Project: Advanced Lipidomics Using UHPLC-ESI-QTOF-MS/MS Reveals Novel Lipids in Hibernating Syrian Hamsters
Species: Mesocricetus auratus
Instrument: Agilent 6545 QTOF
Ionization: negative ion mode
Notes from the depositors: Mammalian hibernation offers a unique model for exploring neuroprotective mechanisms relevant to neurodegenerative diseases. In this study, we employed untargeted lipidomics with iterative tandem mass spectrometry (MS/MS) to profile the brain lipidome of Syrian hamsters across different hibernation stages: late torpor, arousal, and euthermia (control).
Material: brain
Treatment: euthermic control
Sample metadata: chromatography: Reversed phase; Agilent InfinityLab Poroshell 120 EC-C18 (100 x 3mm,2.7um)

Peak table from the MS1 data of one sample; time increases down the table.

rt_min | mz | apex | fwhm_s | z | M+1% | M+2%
8.88 | 842.726 | 1.6e3 | 6 | 1 | 41 | -
8.88 | 622.271 | 1.6e3 | 7 | 1 | 38 | -
8.88 | 828.711 | 1.6e3 | 6 | - | - | -
8.88 | 807.496 | 1.4e3 | 8 | 1 | 44 | -
8.88 | 582.508 | 1.4e3 | 8 | - | - | -
8.88 | 876.711 | 1.3e3 | 6 | 1 | 52 | -
8.88 | 848.679 | 1.2e3 | 6 | 1 | 70 | -
8.88 | 682.291 | 1.0e3 | 7 | - | - | -
8.88 | 868.472 | 9.3e2 | 7 | 1 | 53 | -
8.89 | 886.518 | 7.9e3 | 7 | 1 | 49 | 17
8.89 | 621.523 | 3.6e3 | 8 | - | - | -
8.89 | 968.521 | 3.5e3 | 7 | 1 | 53 | 24
8.89 | 1050.524 | 2.3e3 | 6 | 1 | 50 | -
8.89 | 696.486 | 2.1e3 | 7 | 1 | 68 | -
8.89 | 814.695 | 1.8e3 | 7 | 1 | 52 | 28
8.89 | 780.471 | 9.7e2 | 7 | 1 | 76 | -
8.90 | 862.695 | 1.4e3 | 7 | 1 | 67 | -
8.90 | 600.288 | 1.3e3 | 7 | 1 | 28 | -
8.90 | 704.273 | 1.0e3 | 6 | - | - | -
8.90 | 820.490 | 1.0e3 | 6 | - | - | -
8.90 | 130.943 | 1.2e3 | 8 | - | - | -
8.90 | 556.510 | 1.0e3 | 8 | - | - | -
8.90 | 127.076 | 9.1e2 | 47 | - | - | -
8.90 | 564.497 | 9.0e2 | 8 | 1 | 49 | -
8.91 | 780.515 | 1.6e3 | 9 | - | - | -
8.91 | 829.714 | 9.0e2 | 7 | - | - | -
8.92 | 804.571 | 1.3e3 | 6 | - | - | -
8.93 | 861.544 | 2.3e3 | 8 | - | - | -
8.93 | 826.594 | 1.8e3 | 10 | - | - | -
8.93 | 728.522 | 1.4e3 | 12 | - | - | -
8.93 | 913.583 | 1.0e3 | 9 | - | - | -
8.94 | 725.521 | 3.0e3 | 10 | - | - | -
8.94 | 942.543 | 1.7e3 | 7 | 1 | 55 | 25
8.94 | 752.522 | 5.8e3 | 9 | 1 | 54 | 15
8.94 | 890.601 | 2.7e3 | 7 | - | - | -
8.94 | 810.562 | 2.2e3 | 9 | - | - | -
8.94 | 1117.623 | 1.8e3 | 6 | 1 | 62 | -
8.94 | 831.593 | 1.5e3 | 10 | 1 | 48 | -
8.94 | 848.580 | 1.1e3 | 8 | 1 | 55 | 48
8.94 | 975.600 | 1.1e3 | 6 | 1 | 63 | -
8.94 | 287.993 | 1.1e3 | 21 | - | - | -
8.95 | 893.597 | 2.6e3 | 6 | 1 | 58 | 30
8.95 | 836.576 | 2.2e3 | 6 | 1 | 51 | -
8.95 | 1453.109 | 1.7e3 | 5 | 1 | 83 | 57
8.95 | 847.569 | 1.2e3 | 8 | - | - | -
8.95 | 862.547 | 9.4e2 | 9 | - | - | -
8.96 | 1035.620 | 4.8e3 | 7 | 1 | 60 | 17
8.96 | 860.541 | 3.9e3 | 9 | - | - | -
8.96 | 897.609 | 1.8e3 | 7 | 1 | 53 | -
8.96 | 624.506 | 1.7e3 | 4 | - | - | -
8.96 | 726.506 | 1.6e3 | 7 | 1 | 54 | -
8.96 | 813.605 | 9.5e2 | 6 | - | - | -
8.96 | 853.568 | 9.3e2 | 8 | - | - | -
8.97 | 811.588 | 2.3e3 | 7 | 1 | 43 | -
8.97 | 891.604 | 1.2e3 | 8 | - | - | -
8.97 | 979.611 | 1.0e3 | 7 | - | - | -
8.97 | 896.613 | 9.2e2 | 8 | - | - | -
8.98 | 815.606 | 6.6e3 | 7 | 1 | 46 | 12
8.98 | 1520.208 | 1.8e3 | 6 | 1 | 98 | 54
8.98 | 767.549 | 1.8e3 | 9 | - | - | -
8.98 | 644.501 | 1.3e3 | 7 | 1 | 61 | -
8.99 | 791.543 | 4.4e3 | 10 | - | - | -
8.99 | 765.567 | 2.7e3 | 8 | 1 | 57 | -
8.99 | 814.603 | 2.0e3 | 7 | - | - | -
8.99 | 715.575 | 1.6e3 | 7 | 1 | 46 | -
8.99 | 1602.211 | 9.6e2 | 5 | 1 | 107 | 53
8.99 | 842.590 | 1.4e3 | 11 | 1 | 71 | 33
8.99 | 154.946 | 1.4e3 | 19 | - | - | -
8.99 | 827.566 | 9.9e2 | 5 | 1 | 71 | -
8.99 | 889.580 | 9.0e2 | 16 | - | - | -
9.01 | 774.542 | 6.2e3 | 9 | - | - | -
9.01 | 1605.176 | 1.4e3 | 7 | 1 | 121 | 53
9.03 | 766.539 | 3.0e3 | 9 | - | - | -
9.04 | 1523.172 | 3.5e3 | 7 | 1 | 88 | 53
9.04 | 639.567 | 9.3e2 | 21 | 1 | 56 | -
9.06 | 877.582 | 1.6e3 | 13 | - | - | -
9.06 | 796.578 | 1.6e3 | 10 | 1 | 27 | -
9.06 | 890.556 | 1.1e3 | 12 | - | - | -
9.07 | 1526.136 | 6.5e3 | 8 | 1 | 95 | 42
9.07 | 768.532 | 2.4e3 | 12 | - | - | -
9.07 | 1608.139 | 2.1e3 | 9 | - | - | -
9.09 | 818.571 | 6.2e3 | 8 | - | - | -
9.09 | 102.964 | 1.7e3 | 48 | - | - | -
9.09 | 770.530 | 1.1e3 | 13 | - | - | -
9.09 | 1609.142 | 2.0e3 | 9 | 1 | 63 | 31
9.09 | 718.538 | 1.4e3 | 12 | - | - | -
9.09 | 102.973 | 9.2e2 | 13 | - | - | -
9.10 | 957.585 | 6.2e3 | 13 | 1 | 35 | 12
9.10 | 729.467 | 2.1e3 | 12 | - | - | -
9.10 | 817.573 | 1.7e3 | 11 | - | - | -
9.11 | 1482.088 | 3.1e3 | 9 | 1 | 88 | 49
9.12 | 1038.584 | 3.4e3 | 14 | 1 | 54 | 24
9.12 | 900.575 | 1.8e3 | 10 | - | - | -
9.12 | 1522.103 | 1.4e3 | 9 | - | - | -
9.12 | 850.535 | 1.2e3 | 14 | - | - | -
9.12 | 772.560 | 1.1e3 | 4 | - | - | -
9.12 | 1544.085 | 1.0e3 | 10 | 1 | 98 | 58
9.13 | 1564.091 | 1.3e3 | 8 | 1 | 77 | -
9.13 | 769.535 | 1.2e3 | 13 | - | - | -
9.14 | 868.607 | 6.7e3 | 13 | 1 | 57 | -
